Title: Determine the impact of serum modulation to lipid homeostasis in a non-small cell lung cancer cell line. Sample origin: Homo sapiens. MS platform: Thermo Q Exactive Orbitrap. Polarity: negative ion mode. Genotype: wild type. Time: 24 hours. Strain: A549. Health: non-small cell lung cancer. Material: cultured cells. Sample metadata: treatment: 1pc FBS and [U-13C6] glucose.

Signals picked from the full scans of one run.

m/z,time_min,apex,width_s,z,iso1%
321.074,34.65,1.5e5,49,-,-
537.901,34.65,4.5e4,38,-,-
645.019,34.67,9.9e4,42,-,-
500.853,34.67,6.9e4,71,-,-
568.842,34.68,7.3e4,57,-,-
638.827,34.68,5.0e4,33,-,-
815.139,34.69,5.1e4,36,-,-
333.938,34.70,4.7e4,34,-,-
713.008,34.71,8.1e4,39,-,-
848.986,34.71,4.5e4,28,-,-
455.102,34.72,9.0e4,45,-,-
526.856,34.73,6.2e4,35,-,-
850.827,34.74,6.8e4,27,-,-
662.834,34.75,7.6e4,29,-,-
444.892,34.77,5.6e4,49,-,-
580.867,34.78,6.6e4,39,-,-
780.997,34.78,6.4e4,43,-,-
578.871,34.80,2.1e5,38,-,-
374.907,34.80,1.5e5,47,-,-
458.869,34.80,5.1e4,34,-,-
536.885,34.81,1.3e5,28,-,-
512.879,34.81,6.3e4,46,-,-
264.935,34.81,5.3e4,34,-,-
876.830,34.81,4.3e4,9,-,-
468.897,34.82,1.2e5,25,-,-
782.837,34.82,1.1e5,25,-,-
594.845,34.82,7.4e4,34,-,-
510.882,34.83,2.1e5,42,-,-
442.895,34.83,1.9e5,48,-,-
879.153,34.83,5.7e4,39,-,-
648.856,34.83,5.2e4,27,-,-
605.890,34.83,4.7e4,23,-,-
656.888,34.84,2.4e5,24,-,-
724.877,34.84,1.7e5,23,-,-
646.859,34.84,1.6e5,34,-,-
714.849,34.84,1.4e5,28,-,-
1135.207,34.84,5.8e4,32,-,-
866.801,34.84,4.5e4,16,-,-
306.919,34.85,2.2e5,56,-,-
604.874,34.85,1.3e5,22,-,-
238.932,34.85,1.2e5,72,-,-
269.081,34.85,1.1e5,12,-,-
730.822,34.85,8.6e4,21,-,-
308.916,34.85,7.0e4,55,-,-
704.819,34.85,6.6e4,45,-,-
1007.180,34.85,6.2e4,39,-,-
808.841,34.85,6.1e4,18,-,-
376.904,34.85,5.3e4,36,-,-
249.978,34.90,2.2e5,24,1,6
910.191,35.28,7.9e4,25,1,29
1166.246,35.28,4.5e4,19,-,-
894.204,35.39,4.7e4,24,-,-
1085.243,35.42,7.6e4,15,-,-
231.932,35.42,5.3e4,4,-,-
957.215,35.43,1.3e5,15,-,-
1021.229,35.43,9.7e4,15,1,33
782.164,35.43,9.5e4,10,1,20
846.178,35.43,9.0e4,11,1,28
718.150,35.43,7.8e4,11,1,19
974.205,35.43,6.9e4,24,-,-
654.136,35.43,6.2e4,10,1,17
1038.219,35.43,6.2e4,19,1,32
1149.255,35.43,6.0e4,19,-,-
1102.233,35.43,5.1e4,18,1,34
253.087,35.43,4.9e4,17,-,-
238.095,35.43,4.8e4,17,-,-
232.927,35.60,1.3e5,11,1,24
246.979,35.60,5.9e4,11,-,-
230.984,35.60,5.5e4,12,1,6
216.932,35.60,4.7e4,11,-,-
249.978,35.69,2.6e5,11,-,-
264.031,35.69,6.3e4,11,1,9
207.931,35.69,6.0e4,11,-,-
449.973,35.69,5.5e4,48,-,-
448.985,35.69,5.3e4,51,1,9
325.185,35.74,1.1e5,5,1,15
311.170,35.74,9.6e4,4,1,13
253.087,35.74,8.2e4,4,1,9
305.080,35.74,8.0e4,4,1,7
341.110,35.74,5.6e4,5,1,9
387.116,35.74,5.1e4,4,1,13
216.125,35.74,4.8e4,3,-,-
249.979,35.86,2.5e5,8,-,-
448.985,35.86,5.6e4,8,-,-
325.186,35.92,1.1e5,3,-,-
311.170,35.92,8.9e4,4,1,14
253.088,35.92,8.1e4,2,-,-
305.080,35.92,7.5e4,4,-,-
341.110,35.92,5.4e4,4,-,-
387.116,35.92,5.2e4,4,-,-
